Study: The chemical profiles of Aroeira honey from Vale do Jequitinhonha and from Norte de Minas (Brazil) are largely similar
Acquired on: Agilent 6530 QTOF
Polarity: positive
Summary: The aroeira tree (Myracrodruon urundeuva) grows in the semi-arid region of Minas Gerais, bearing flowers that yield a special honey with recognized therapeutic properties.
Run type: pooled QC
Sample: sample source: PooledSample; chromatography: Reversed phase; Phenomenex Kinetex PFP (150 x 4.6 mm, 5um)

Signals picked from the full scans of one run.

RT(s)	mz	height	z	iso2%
320	241.155	2.8e3	-	-
320	130.066	1.8e3	-	-
320	244.942	1.7e3	-	-
320	161.062	1.9e3	-	-
320	143.036	1.1e3	-	-
321	193.929	1.6e3	-	-
322	181.096	2.5e3	-	-
322	152.903	2.9e3	-	-
322	127.073	1.1e3	-	-
323	109.102	1.1e3	-	-
324	456.207	2.7e3	-	-
324	301.198	1.0e3	-	-
324	178.098	1.5e3	-	-
324	114.948	1.2e3	-	-
324	251.169	1.2e3	-	-
324	279.158	1.2e3	-	-
325	441.804	1.5e3	-	-
326	237.088	4.1e3	-	-
326	127.040	2.1e3	-	-
326	128.050	2.0e3	-	-
326	234.150	1.8e3	-	-
326	145.051	1.2e3	-	-
326	259.069	1.2e3	-	-
327	152.981	1.5e3	-	-
327	143.034	1.1e3	-	-
327	182.997	1.7e3	-	-
327	148.039	1.0e3	-	-
328	241.155	3.0e3	-	-
328	118.066	1.4e3	-	-
328	438.197	1.3e3	-	-
328	236.148	1.1e3	-	-
329	329.085	1.9e3	-	-
329	194.081	1.4e3	-	-
329	126.968	1.2e3	-	-
329	167.034	1.2e3	-	-
329	393.298	1.9e3	1	-
329	297.238	1.8e3	-	-
329	316.997	1.3e3	-	-
329	299.113	1.2e3	-	-
330	134.893	2.1e3	-	-
330	149.062	1.6e3	-	-
330	109.943	1.6e3	-	-
330	331.100	1.3e3	-	-
330	312.145	1.9e3	-	-
330	365.137	1.2e3	-	-
331	405.128	1.3e3	-	-
331	221.091	1.2e3	-	-
331	135.032	1.1e3	-	-
331	326.126	1.2e3	-	-
332	140.957	1.7e3	-	-
332	291.071	1.6e3	-	-
332	154.976	1.1e3	-	-
333	306.134	3.9e3	1	-
333	412.218	2.8e3	-	-
333	306.080	1.2e3	-	-
333	273.184	1.1e3	-	-
334	365.132	1.6e3	-	-
334	100.957	1.6e3	-	-
334	126.950	1.2e3	-	-
335	102.128	2.3e3	-	-
335	289.090	4.5e3	-	-
335	158.997	1.0e3	-	-
336	144.066	2.0e3	-	-
336	170.082	1.1e3	-	-
336	218.931	1.1e3	-	-
337	103.054	1.8e3	-	-
337	167.033	1.3e3	-	-
337	121.029	3.0e3	-	-
337	122.097	2.6e3	-	-
337	329.173	2.4e3	-	-
337	122.967	2.0e3	-	-
337	118.066	1.5e3	-	-
337	124.040	1.4e3	-	-
337	219.046	1.0e3	-	-
338	255.269	1.1e3	-	-
338	297.240	2.5e3	-	-
338	315.157	1.9e3	-	-
338	105.032	1.0e3	-	-
339	251.168	1.9e3	-	-
339	111.044	1.5e3	-	-
339	252.123	1.2e3	-	-
340	161.060	2.0e3	-	-
340	339.155	1.6e3	-	-
340	316.994	1.4e3	-	-
340	146.060	4.9e3	1	-
340	180.101	1.1e3	-	-
341	320.114	2.1e3	-	-
341	340.141	1.5e3	-	-
341	151.030	1.1e3	-	-
341	229.060	1.9e3	-	-
341	179.070	1.1e3	-	-
341	315.102	1.1e3	-	-
342	125.024	1.0e3	-	-
342	152.980	1.7e3	-	-
343	943.989	1.2e3	-	-
343	141.959	1.2e3	-	-
343	136.075	1.2e3	-	-
343	313.089	1.2e3	-	-
344	478.390	3.5e3	-	-
344	130.065	2.2e3	-	-
344	231.077	3.2e3	1	-
344	175.088	1.3e3	-	-
344	112.996	1.1e3	-	-
345	109.944	1.6e3	-	-
345	506.421	1.2e3	-	-
345	131.930	4.3e3	-	-
345	366.263	1.6e3	-	-
345	139.007	1.4e3	-	-
345	458.422	1.2e3	-	-
345	105.036	1.2e3	-	-
345	124.962	1.2e3	-	-
346	270.135	2.1e3	-	-
346	479.394	1.3e3	-	-
346	107.069	1.2e3	-	-
346	120.906	1.1e3	-	-
346	273.184	1.2e3	-	-
347	122.055	1.3e3	-	-
347	441.799	1.3e3	1	-
348	137.964	1.3e3	-	-
348	244.942	2.1e3	-	-
348	382.148	1.4e3	-	-
349	113.964	2.9e3	-	-
349	254.138	1.8e3	-	-
350	299.112	1.2e3	-	-
350	241.108	1.6e3	-	-
350	290.111	1.3e3	-	-
351	120.081	1.7e3	-	-
351	105.032	1.3e3	-	-
351	126.949	1.1e3	-	-
351	250.214	1.1e3	-	-
351	353.303	1.1e3	-	-
352	110.071	1.9e3	-	-
352	152.983	1.5e3	-	-
352	176.090	1.4e3	-	-
352	178.123	1.3e3	-	-
353	193.930	1.7e3	-	-
353	149.066	1.3e3	-	-
353	339.156	2.8e3	-	-
353	175.919	1.7e3	-	-
353	313.091	1.3e3	-	-
354	322.129	3.1e3	-	-
354	543.182	1.7e3	1	-
354	140.956	1.6e3	-	-
355	126.968	1.3e3	-	-
355	263.097	1.0e3	-	-
355	121.028	2.5e3	-	-
355	170.996	1.4e3	-	-
356	160.076	4.5e3	-	-
356	105.033	1.3e3	-	-
356	123.045	1.5e3	-	-
356	214.145	1.5e3	-	-
356	132.045	1.2e3	-	-
356	130.066	1.1e3	-	-
357	165.057	1.6e3	-	-
357	224.128	3.6e3	-	-
357	383.146	2.9e3	1	-
357	165.055	1.4e3	-	-
357	365.104	1.4e3	-	-
357	351.120	1.1e3	-	-
358	441.799	1.2e3	-	-
358	140.958	1.7e3	-	-
359	340.139	1.3e3	-	-
359	316.994	1.3e3	-	-
359	279.161	1.1e3	-	-
360	338.122	1.2e3	-	-
360	141.959	1.1e3	-	-
360	313.090	2.9e3	-	-
360	176.093	1.7e3	-	-
361	194.116	2.6e3	-	-
361	353.173	1.1e3	-	-
361	111.045	1.6e3	-	-
362	266.103	1.8e3	-	-
362	445.796	1.5e3	-	-
362	214.141	1.2e3	-	-
363	279.160	1.4e3	-	-
363	136.986	1.2e3	-	-
364	122.965	1.7e3	-	-
364	109.943	1.7e3	-	-
364	273.185	1.3e3	-	-
364	107.070	1.1e3	-	-
365	511.193	1.8e3	-	-
365	308.115	1.2e3	-	-
365	162.131	1.2e3	-	-
365	122.055	1.1e3	-	-
366	124.039	1.5e3	-	-
366	309.125	1.1e3	-	-
367	149.059	1.7e3	-	-
367	320.112	1.4e3	-	-
367	146.060	1.2e3	-	-
368	214.142	1.5e3	-	-
368	114.065	1.1e3	-	-
369	282.121	1.5e3	-	-
369	180.103	1.9e3	-	-
369	136.062	1.7e3	-	-
369	141.960	1.1e3	-	-
369	207.033	1.0e3	-	-
370	112.956	1.7e3	-	-
370	353.300	1.2e3	-	-
370	354.156	1.1e3	-	-
371	311.075	3.7e3	-	-
371	490.192	3.6e3	1	-
371	437.164	1.4e3	-	-
371	150.077	1.3e3	-	-
372	353.304	1.3e3	-	-
372	173.072	3.1e3	-	-
372	393.298	1.7e3	-	-
372	107.050	1.3e3	-	-
372	188.881	1.1e3	-	-
372	122.055	1.1e3	-	-
373	318.156	1.2e3	-	-
374	150.112	1.5e3	-	-
374	208.098	1.0e3	-	-
374	135.044	1.8e3	-	-
375	351.122	3.2e3	-	-
375	194.118	3.2e3	-	-
375	244.098	2.1e3	-	-
375	166.087	2.1e3	-	-
375	274.108	1.9e3	-	-
375	217.104	1.2e3	-	-
375	441.297	1.1e3	-	-
375	303.147	1.1e3	-	-
375	330.148	1.0e3	-	-
375	246.114	3.9e3	1	-
375	220.097	2.7e3	-	-
375	136.075	1.7e3	-	-
375	236.128	1.1e3	-	-
376	109.944	1.5e3	-	-
376	131.049	1.1e3	-	-
376	113.000	1.5e3	-	-
376	119.050	1.1e3	-	-
376	445.795	1.1e3	-	-
377	106.066	4.4e3	1	-
377	132.081	3.5e3	1	-
377	143.071	2.0e3	-	-
377	140.956	1.7e3	-	-
377	131.071	1.5e3	-	-
377	174.091	1.2e3	-	-
377	142.065	1.1e3	-	-
377	105.034	1.1e3	-	-
377	324.143	1.6e3	-	-
377	141.003	1.4e3	-	-
377	115.055	1.3e3	-	-
378	323.123	1.7e3	-	-
378	158.061	1.1e3	-	-
379	180.974	1.1e3	-	-
379	501.160	1.4e3	-	-
379	339.155	1.2e3	-	-
380	116.931	1.7e3	-	-
380	265.024	1.5e3	-	-
381	108.081	1.2e3	-	-
381	126.968	1.0e3	-	-
382	196.130	2.0e3	-	-
382	217.109	1.1e3	-	-
383	152.981	1.6e3	-	-
383	122.968	1.5e3	-	-
384	109.944	1.1e3	-	-
385	315.157	1.4e3	-	-
385	154.975	1.2e3	-	-
385	393.297	1.4e3	-	-
385	126.968	1.2e3	-	-
386	445.795	1.3e3	-	-
386	193.931	1.2e3	-	-
386	114.127	1.1e3	-	-
387	232.135	3.8e3	1	-
387	240.122	1.3e3	-	-
387	124.040	1.4e3	-	-
388	365.106	2.1e3	-	-
388	146.060	1.2e3	-	-
389	162.131	1.6e3	-	-
389	107.071	1.1e3	-	-
389	136.075	1.3e3	-	-
390	373.107	1.4e3	-	-
391	652.245	2.2e3	1	-
391	412.091	2.0e3	1	-
391	244.098	1.9e3	-	-
391	388.079	1.7e3	-	-
391	331.146	1.7e3	-	-
391	464.063	3.2e3	-	-
391	143.058	1.9e3	-	-
391	715.200	1.7e3	-	-
391	150.092	1.7e3	-	-
391	546.148	1.5e3	-	-
391	202.086	1.4e3	-	-
391	190.086	1.2e3	-	-
391	145.052	1.0e3	-	-
392	162.090	4.7e3	-	-
392	402.064	2.6e3	-	-
392	274.107	2.4e3	-	-
392	144.080	2.3e3	-	-
392	250.107	1.9e3	-	-
392	228.103	1.6e3	-	-
392	112.039	1.4e3	-	-
392	420.033	1.4e3	-	-
392	404.059	1.1e3	-	-
392	232.097	1.7e3	-	-
393	276.055	2.2e3	-	-
393	731.171	2.1e3	1	-
393	298.128	1.5e3	-	-
393	297.242	1.3e3	-	-
393	721.214	1.2e3	-	-
393	220.097	1.2e3	-	-
393	174.092	1.1e3	-	-
394	709.191	2.9e3	1	26
394	164.986	1.7e3	-	-
394	320.112	1.5e3	-	-
394	386.086	1.2e3	-	-
395	283.138	4.4e3	-	-
395	418.035	2.3e3	-	-
395	333.112	1.3e3	-	-
395	127.039	3.5e3	-	-
395	501.160	2.8e3	-	-
395	264.055	1.9e3	-	-
395	280.119	1.5e3	-	-
395	222.114	1.5e3	-	-
395	855.270	1.3e3	1	-
396	699.233	3.5e3	1	-
396	382.058	2.7e3	-	-
396	679.232	1.4e3	-	-
396	293.176	1.4e3	-	-
396	752.146	1.1e3	-	-
396	302.010	3.3e3	-	-
396	405.173	3.0e3	-	-
396	473.127	2.8e3	1	-
396	529.151	2.7e3	1	-
396	222.112	1.8e3	-	-
396	101.039	1.5e3	-	-
396	268.119	1.4e3	-	-
396	730.166	1.3e3	-	-
396	470.167	1.2e3	-	-
396	753.162	1.2e3	-	-
397	701.214	2.9e3	1	-
397	515.187	2.2e3	-	-
397	117.058	2.0e3	-	-
397	547.139	1.9e3	-	-
397	250.039	1.8e3	-	-
397	539.160	1.6e3	-	-
397	387.164	1.6e3	-	-
397	354.147	1.5e3	-	-
397	234.061	1.5e3	-	-
397	407.066	1.4e3	-	-
397	1104.244	1.4e3	1	-
397	421.065	1.4e3	-	-
397	550.164	1.2e3	-	-
397	544.110	1.2e3	-	-
397	569.117	1.1e3	-	-
397	120.751	1.1e3	-	-
397	332.111	4.7e3	-	-
397	520.204	4.5e3	1	-
397	148.076	4.4e3	-	-
397	106.069	4.0e3	-	-
397	188.068	3.7e3	-	-
397	518.214	3.1e3	1	-
397	385.086	3.1e3	-	-
397	391.286	2.5e3	-	-
397	549.169	2.1e3	-	-
397	553.147	2.0e3	-	-
397	391.096	1.8e3	-	-
397	499.162	1.6e3	1	-
397	677.241	1.5e3	-	-
397	517.179	1.5e3	-	-
397	556.169	1.4e3	-	-
397	542.184	1.3e3	-	-
397	467.088	1.3e3	-	-
397	572.140	1.2e3	-	-
397	387.084	1.2e3	-	-
397	201.060	1.1e3	-	-
397	578.154	1.1e3	-	-
398	311.077	2.1e3	-	-
398	499.168	1.8e3	-	-
398	368.097	1.7e3	-	-
398	723.192	1.7e3	-	-
398	375.123	1.1e3	-	-
398	255.983	2.9e3	-	-
398	528.145	2.8e3	-	-
398	339.105	2.2e3	-	-
398	230.079	1.4e3	-	-
398	317.982	1.4e3	-	-
398	392.096	1.2e3	-	-
398	314.102	1.2e3	-	-
399	168.092	1.6e3	-	-
399	120.907	1.4e3	-	-
399	257.980	1.4e3	-	-
399	321.098	1.2e3	-	-
399	454.170	1.5e3	-	-
399	299.116	1.3e3	-	-
399	554.149	1.1e3	-	-
399	167.035	1.1e3	-	-
400	299.113	1.4e3	-	-
400	279.161	1.2e3	-	-
400	122.966	1.2e3	-	-
401	109.943	1.3e3	-	-
401	321.142	2.6e3	-	-
401	162.130	1.5e3	-	-
401	156.078	1.3e3	-	-
401	418.036	1.3e3	-	-
401	393.296	1.2e3	-	-
402	534.159	1.1e3	-	-
402	244.101	1.3e3	-	-
402	143.060	1.2e3	-	-
403	311.073	2.3e3	-	-
